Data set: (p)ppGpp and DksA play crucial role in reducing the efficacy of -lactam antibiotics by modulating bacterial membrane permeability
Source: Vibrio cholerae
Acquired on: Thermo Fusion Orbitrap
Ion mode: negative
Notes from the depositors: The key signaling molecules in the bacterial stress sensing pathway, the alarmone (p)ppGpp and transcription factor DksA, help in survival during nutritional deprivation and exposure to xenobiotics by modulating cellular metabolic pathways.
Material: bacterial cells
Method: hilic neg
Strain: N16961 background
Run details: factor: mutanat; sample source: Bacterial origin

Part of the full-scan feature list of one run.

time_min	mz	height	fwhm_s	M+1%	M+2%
18.27	670.838	6.1e3	35	-	-
18.27	558.893	5.3e3	56	-	-
18.30	136.991	7.2e3	384	-	-
18.30	250.982	5.7e3	9	-	-
18.32	105.019	3.0e4	84	-	-
18.32	510.935	5.0e3	109	-	-
18.35	136.923	4.9e3	47	-	-
18.38	156.067	5.4e3	102	-	-
18.41	324.982	5.2e3	75	-	-
18.44	129.056	3.5e4	35	-	-
18.50	134.047	3.8e4	16	-	-
18.56	115.040	3.6e4	19	-	-
18.65	98.967	4.9e4	11	-	-
18.71	101.024	4.7e4	16	6	-
18.71	116.035	1.8e4	154	-	-
18.71	352.945	1.0e4	170	-	-
18.77	127.001	3.9e4	19	-	-
18.77	524.772	6.1e3	21	-	-
18.80	143.071	3.4e4	157	-	-
18.83	75.009	4.5e4	54	-	-
18.83	157.087	3.0e4	12	-	-
18.83	104.035	5.4e3	63	-	-
18.86	98.967	5.1e4	10	-	-
18.86	223.082	8.0e3	28	-	-
18.88	116.972	5.5e4	26	-	-
18.88	101.024	5.3e4	56	-	-
18.88	212.989	8.9e3	197	-	-
18.88	113.061	6.0e3	199	-	-
18.88	330.898	5.4e3	49	-	-
18.91	264.961	1.4e4	478	-	-
18.94	98.967	4.6e4	12	-	-
18.94	127.001	3.3e4	9	-	-
18.94	232.979	7.8e3	153	-	-
18.94	158.082	6.3e3	19	-	-
18.94	135.031	6.2e3	12	-	-
18.97	174.992	2.8e4	37	-	-
18.97	91.003	1.4e4	220	-	-
18.97	434.865	5.4e3	84	-	-
18.97	532.842	5.1e3	44	-	-
19.00	115.040	3.7e4	35	-	-
19.00	129.056	3.7e4	14	-	-
19.00	136.941	5.2e3	191	-	-
19.02	157.087	3.0e4	14	-	-
19.02	180.840	6.2e3	14	-	-
19.02	221.067	6.2e3	213	-	-
19.05	87.020	6.3e3	115	-	-
19.08	129.056	3.5e4	48	-	-
19.14	98.967	5.0e4	11	-	-
19.14	127.001	3.7e4	119	-	-
19.14	215.033	5.8e3	74	-	-
19.14	180.840	5.2e3	9	-	-
19.14	183.103	5.1e3	63	-	-
19.17	169.877	1.6e4	127	-	-
19.20	185.082	8.1e3	49	-	-
19.20	128.959	5.5e3	84	-	-
19.23	116.972	5.2e4	18	-	-
19.23	123.009	5.1e3	153	-	-
19.26	436.871	7.4e3	64	-	-
19.26	484.842	5.9e3	65	-	-
19.29	158.970	2.6e4	165	-	-
19.29	362.938	7.7e3	151	-	-
19.29	228.008	6.5e3	53	-	-
19.32	95.025	1.1e4	109	-	-
19.32	171.874	6.8e3	63	-	-
19.32	99.020	5.0e3	97	-	-
19.32	648.791	5.0e3	91	-	-
19.32	277.145	5.0e3	7	-	-
19.35	265.148	5.6e4	12	12	-
19.35	294.903	4.9e4	698	-	-
19.35	421.227	8.1e3	11	-	-
19.35	107.025	6.5e3	62	-	-
19.35	184.994	5.8e3	139	-	-
19.38	157.087	3.3e4	83	11	-
19.38	309.175	1.6e4	7	-	-
19.38	228.005	1.3e4	375	-	-
19.38	395.130	4.9e3	11	-	-
19.41	160.911	2.4e4	86	-	-
19.41	167.877	1.9e4	169	-	-
19.41	176.843	1.4e4	85	-	-
19.41	178.843	1.1e4	106	-	-
19.41	353.201	9.3e3	7	-	-
19.41	385.101	6.7e3	7	-	-
19.44	293.180	3.1e4	9	-	-
19.44	158.912	2.8e4	74	-	-
19.44	409.146	1.6e4	9	-	-
19.44	187.098	6.9e3	65	-	-
19.47	241.217	3.3e4	12	-	-
19.47	134.894	3.2e4	76	-	-
19.47	109.041	2.3e4	69	-	-
19.47	267.233	1.3e4	11	-	-
19.47	423.162	1.2e4	9	-	-
19.47	271.228	1.2e4	11	-	-
19.47	125.035	1.0e4	46	-	-
19.47	100.004	9.6e3	65	-	-
19.47	299.259	8.4e3	14	-	-
19.47	337.206	8.4e3	9	-	-
19.47	108.020	6.3e3	50	-	-
19.47	82.030	6.0e3	53	-	-
19.47	225.186	5.3e3	56	-	-
19.47	155.046	5.1e3	74	-	-
19.50	269.249	4.3e4	11	23	-
19.50	113.035	8.1e3	35	-	-
19.50	202.960	7.3e3	83	-	-
19.50	136.051	7.1e3	23	-	-
19.50	134.036	5.1e3	53	-	-
19.53	352.213	2.9e4	16	27	-
19.53	222.968	1.4e4	186	-	-
19.53	460.915	8.7e3	122	-	-
19.56	234.150	3.5e4	9	18	-
19.56	172.958	3.3e4	185	-	-
19.56	157.052	1.1e4	27	-	-
19.56	168.981	1.1e4	85	-	-
19.56	221.155	1.0e4	19	-	-
19.56	97.041	9.9e3	39	-	-
19.56	244.961	9.8e3	65	-	-
19.56	164.072	9.4e3	93	-	-
19.56	229.002	9.3e3	171	-	-
19.56	240.916	7.9e3	186	-	-
19.56	338.894	6.3e3	104	-	-
19.56	297.280	5.6e3	11	-	-
19.56	309.280	5.0e3	11	-	-
19.59	224.166	2.5e4	89	-	-
19.59	328.169	2.3e4	11	-	-
19.59	91.030	2.2e4	64	-	-
19.59	167.983	1.5e4	335	-	-
19.59	311.296	1.4e4	16	-	-
19.59	235.122	7.8e3	11	-	-
19.59	120.057	7.7e3	48	-	-
19.59	123.056	6.9e3	105	-	-
19.59	330.166	6.7e3	14	-	-
19.59	114.936	6.4e3	44	-	-
19.59	194.906	6.3e3	74	-	-
19.59	292.192	4.9e3	9	-	-
19.62	467.244	2.0e4	11	42	-
19.62	337.311	1.3e4	11	-	-
19.62	118.041	1.2e4	43	-	-
19.62	172.063	1.1e4	27	-	-
19.62	148.026	8.6e3	32	-	-
19.62	130.041	7.7e3	39	-	-
19.62	180.840	7.1e3	89	-	-
19.62	532.842	4.9e3	32	-	-
19.64	106.041	2.7e4	46	-	-
19.64	346.928	1.4e4	20	-	-
19.64	171.068	9.9e3	16	-	-
19.64	132.057	7.8e3	27	-	-
19.64	387.276	7.4e3	18	-	-
19.64	206.155	7.0e3	11	-	-
19.64	420.965	5.6e3	12	-	-
19.64	239.060	5.6e3	21	-	-
19.64	324.982	5.3e3	60	-	-
19.64	370.991	5.1e3	12	-	-
19.64	211.134	5.0e3	177	-	-
19.67	382.886	1.1e4	18	-	-
19.67	406.950	1.0e4	12	-	-
19.67	414.359	9.1e3	11	-	-
19.67	414.850	6.9e3	27	-	-
19.67	344.931	6.2e3	41	-	-
19.67	404.952	6.1e3	12	-	-
19.67	350.922	5.9e3	20	-	-
19.67	534.848	5.7e3	60	-	-
19.67	360.944	5.6e3	28	-	-
19.67	144.045	5.4e3	21	-	-
19.67	125.899	5.3e3	60	-	-
19.67	225.169	5.2e3	50	-	-
19.67	394.905	5.1e3	11	-	-
19.67	167.119	5.0e3	18	-	-
19.70	380.889	1.2e4	11	-	-
19.70	122.036	7.2e3	76	-	-
19.70	410.826	5.8e3	78	-	-
19.70	189.089	5.6e3	46	-	-
19.70	374.985	5.1e3	14	-	-
19.73	92.025	1.1e4	53	-	-
19.73	519.348	7.4e3	20	-	-
19.73	384.884	6.0e3	23	-	-
19.73	416.848	5.1e3	27	-	-
19.76	123.902	1.9e4	39	-	-
19.76	459.327	1.9e4	14	46	-
19.76	125.900	1.1e4	28	-	-
19.76	154.947	7.1e3	108	-	-
19.76	409.311	5.7e3	18	-	-
19.79	378.228	4.9e4	66	-	-
19.79	368.836	2.7e4	683	-	-
19.79	196.994	1.5e4	80	-	-
19.79	466.813	1.5e4	558	-	-
19.79	378.886	6.9e3	67	-	-
19.79	93.034	5.3e3	11	-	-
19.79	604.725	5.0e3	71	-	-
19.82	116.972	5.1e4	35	-	-
19.82	139.023	2.3e4	27	-	-
19.82	94.980	2.0e4	126	-	-
19.85	270.859	4.2e4	138	-	-
19.85	121.039	6.2e3	118	-	-
19.85	336.888	5.7e3	82	-	-
19.85	590.749	5.0e3	20	-	-
19.88	379.231	9.0e3	50	-	-
19.88	526.769	7.7e3	60	-	-
19.88	522.779	6.3e3	62	-	-
19.91	134.894	5.7e4	34	-	-
19.91	380.225	1.4e4	74	-	-
19.94	164.021	8.6e3	57	-	-
19.94	460.797	7.1e3	92	-	-
19.94	514.819	5.6e3	117	-	-
19.94	434.795	5.2e3	60	-	-
19.97	160.968	5.1e3	76	-	-
19.97	94.030	5.0e3	28	-	-
20.00	115.076	5.3e4	39	-	-
20.00	396.839	7.0e3	80	-	-
20.00	171.067	6.1e3	51	-	-
20.00	342.251	5.6e3	67	-	-
20.03	370.833	1.6e4	659	-	-
20.03	416.841	8.1e3	57	-	-
20.03	254.891	8.0e3	80	-	-
20.03	352.868	6.2e3	105	-	-
20.03	238.911	5.1e3	71	-	-
20.03	124.051	5.0e3	62	-	-
20.06	492.772	6.3e3	66	-	-
20.06	530.793	5.9e3	58	-	-
20.06	85.029	5.0e3	96	-	-
20.09	296.882	2.1e4	80	-	-
20.09	312.849	8.7e3	90	-	-
20.09	298.881	7.1e3	53	-	-
20.09	470.790	5.6e3	78	-	-
20.09	530.850	5.5e3	46	-	-
20.09	326.111	5.3e3	177	-	-
20.12	252.893	3.4e4	90	-	-
20.12	272.856	2.1e4	117	-	-
20.12	78.919	7.0e3	94	-	-
20.15	428.792	1.2e4	85	-	-
20.15	392.797	8.9e3	87	-	-
20.15	540.746	8.5e3	53	-	-
20.15	135.895	7.9e3	108	-	-
20.15	566.788	7.8e3	53	-	-
20.15	498.735	5.5e3	80	-	-
20.15	412.826	5.1e3	16	-	-
20.18	98.967	5.5e4	60	-	-
20.18	350.870	1.7e4	105	-	-
20.18	432.815	1.1e4	69	-	-
20.18	468.810	1.1e4	122	-	-
20.18	468.792	9.6e3	83	-	-
20.18	490.774	9.3e3	78	-	-
20.18	448.847	8.2e3	82	-	-
20.18	542.743	7.7e3	120	-	-
20.18	582.678	7.3e3	89	-	-
20.18	500.730	5.9e3	30	-	-
20.18	446.745	5.9e3	46	-	-
20.18	582.735	5.6e3	18	-	-
20.18	354.841	5.2e3	74	-	-
20.21	236.919	2.2e4	78	-	-
20.21	370.815	1.6e4	92	-	-
20.21	328.823	1.2e4	103	-	-
20.21	426.794	1.0e4	85	-	-
20.21	506.805	7.4e3	82	-	-
20.21	225.186	5.0e3	58	-	-
20.24	318.864	1.1e4	85	-	-
20.24	274.836	9.1e3	89	-	-
20.24	544.722	6.1e3	76	-	-
20.24	336.818	5.8e3	67	-	-
20.24	566.770	5.5e3	74	-	-
20.27	136.892	2.1e4	106	-	-
20.27	424.802	1.3e4	83	-	-
20.27	132.900	5.2e3	28	-	-
20.29	360.312	4.6e4	11	24	-
20.29	220.887	1.3e4	87	-	-
20.29	372.813	1.2e4	76	-	-
20.29	346.297	8.2e3	7	-	-
20.29	108.021	5.3e3	51	-	-
20.32	508.746	6.2e3	83	-	-
20.32	604.783	5.4e3	39	-	-
20.32	227.983	4.9e3	34	-	-
20.35	160.949	2.4e4	85	-	-
20.35	334.838	2.1e4	83	-	-
20.35	80.917	7.6e3	135	-	-
20.35	274.854	5.1e3	34	-	-
20.35	294.877	5.0e3	14	-	-
20.38	238.859	1.1e4	69	-	-
20.38	588.751	8.4e3	41	-	-
20.38	524.772	6.1e3	105	-	-
20.41	326.825	2.5e4	83	-	-
20.41	310.851	1.8e4	92	-	-
20.41	484.701	8.2e3	92	-	-
20.41	484.759	7.8e3	14	-	-
20.41	566.704	6.5e3	97	-	-
20.41	426.801	6.3e3	69	-	-
20.41	444.823	5.5e3	113	-	-
20.44	158.970	5.5e4	55	-	-
20.44	344.791	2.6e4	126	-	-
20.44	346.789	2.2e4	121	-	-
20.44	256.882	1.1e4	112	-	-
20.44	506.748	9.4e3	74	-	-
20.44	482.704	7.7e3	48	-	-
20.44	336.837	6.6e3	92	-	-
20.44	116.978	5.3e3	53	-	-
20.44	332.812	5.2e3	32	-	-
20.47	228.848	3.2e4	99	-	-
20.47	212.874	1.6e4	92	-	-
20.47	408.771	1.2e4	82	-	-
20.47	372.794	6.9e3	58	-	-
20.47	196.983	5.1e3	80	-	-
20.50	482.761	7.6e3	105	-	-
20.50	466.730	7.1e3	71	-	-
20.50	458.800	6.3e3	115	-	-
20.50	173.551	6.1e3	12	-	-
20.50	298.862	5.7e3	82	-	-
20.53	272.838	2.1e4	92	-	-
20.53	136.923	1.3e4	128	-	-
20.53	117.955	8.5e3	140	-	-
20.53	386.724	7.6e3	76	-	-
20.53	134.944	7.6e3	120	-	-
20.53	108.021	6.1e3	14	-	-
20.56	410.769	9.4e3	73	-	-
20.56	444.748	5.9e3	71	-	-
20.56	416.848	5.0e3	27	-	-
20.59	114.980	5.9e4	94	-	-
20.59	360.823	1.2e4	14	-	-
20.59	600.702	5.2e3	50	-	-
20.59	306.775	5.1e3	78	-	-
20.62	98.967	5.8e4	28	-	-
20.62	328.817	1.9e4	113	-	-
20.62	408.828	1.2e4	85	-	-
20.65	444.766	1.3e4	113	-	-
20.65	157.052	6.0e3	32	-	-
20.65	418.781	6.0e3	115	-	-
20.65	214.871	5.8e3	85	-	-
20.65	100.985	5.0e3	66	-	-
20.68	158.970	4.8e4	39	-	-
20.68	310.794	1.7e4	85	-	-
20.68	442.768	1.5e4	119	-	-
20.68	230.845	1.5e4	85	-	-
20.68	212.957	9.9e3	83	-	-
20.68	386.781	8.2e3	94	-	-
20.68	108.021	7.7e3	23	-	-
20.68	468.727	6.3e3	87	-	-
20.68	558.634	6.0e3	66	-	-
20.68	185.082	5.3e3	80	-	-
20.71	236.861	4.1e4	89	-	-
20.71	402.756	1.1e4	90	-	-
20.71	458.717	8.2e3	64	-	-
20.71	384.727	7.3e3	73	-	-
20.71	580.738	5.8e3	64	-	-
20.71	110.025	5.6e3	46	-	-
20.71	542.725	5.1e3	43	-	-
20.74	116.959	1.6e4	85	-	-
20.74	161.945	1.4e4	115	-	-
20.74	312.792	9.3e3	96	-	-
20.74	436.753	8.2e3	78	-	-
20.74	474.690	7.6e3	62	-	-
20.77	134.926	4.7e4	122	-	-
20.77	248.811	2.8e4	113	-	-
20.77	102.064	5.7e3	19	-	-
20.80	159.965	1.9e4	112	-	-
20.80	304.778	1.5e4	99	-	-
20.80	232.837	1.4e4	110	-	-
20.80	400.758	1.2e4	80	-	-
20.80	294.820	1.1e4	83	-	-
20.80	502.724	8.7e3	82	-	-
20.80	360.739	5.2e3	55	-	-
20.83	346.771	1.2e4	71	-	-
20.86	576.658	7.1e3	74	-	-
20.86	74.962	6.7e3	128	-	-
20.86	243.006	5.9e3	44	-	-
20.89	92.928	4.4e4	37	-	-
20.89	496.651	7.9e3	97	-	-
20.89	446.763	6.7e3	121	-	-
20.89	540.663	5.6e3	43	-	-
20.89	564.707	5.6e3	89	-	-
20.89	186.829	5.3e3	27	-	-
20.89	558.691	5.2e3	64	-	-
20.92	348.768	1.1e4	80	-	-
20.92	348.786	7.8e3	105	-	-
20.92	320.804	7.3e3	105	-	-
20.92	460.657	7.2e3	66	-	-
20.92	516.701	6.2e3	108	-	-
20.92	444.683	5.0e3	55	-	-
20.94	420.721	1.6e4	112	-	-
20.94	169.877	8.8e3	14	-	-
20.94	288.804	8.2e3	105	-	-
20.94	518.698	7.8e3	105	-	-
20.94	387.275	7.1e3	135	-	-
20.97	129.092	2.4e4	117	-	-
20.97	90.936	2.0e4	115	-	-
20.97	384.784	9.4e3	97	-	-
20.97	376.713	9.1e3	76	-	-
20.97	378.705	7.3e3	85	-	-
21.00	308.768	8.2e3	83	-	-
21.00	382.700	7.4e3	106	-	-
21.00	480.677	6.8e3	69	-	-
21.00	542.660	6.3e3	106	-	-
21.00	108.021	6.1e3	11	-	-
21.00	340.773	6.1e3	142	-	-
21.03	98.967	5.4e4	74	-	-
21.03	230.840	1.9e4	128	-	-
21.03	302.781	1.7e4	90	-	-
21.03	422.719	1.3e4	55	-	-
21.03	452.644	7.8e3	43	-	-
21.03	520.678	5.3e3	87	-	-
21.06	246.814	4.5e4	106	-	-
21.06	330.815	1.5e4	106	-	-
21.06	286.807	1.3e4	85	-	-
21.06	418.724	1.2e4	121	-	-
21.06	134.944	5.4e3	99	-	-
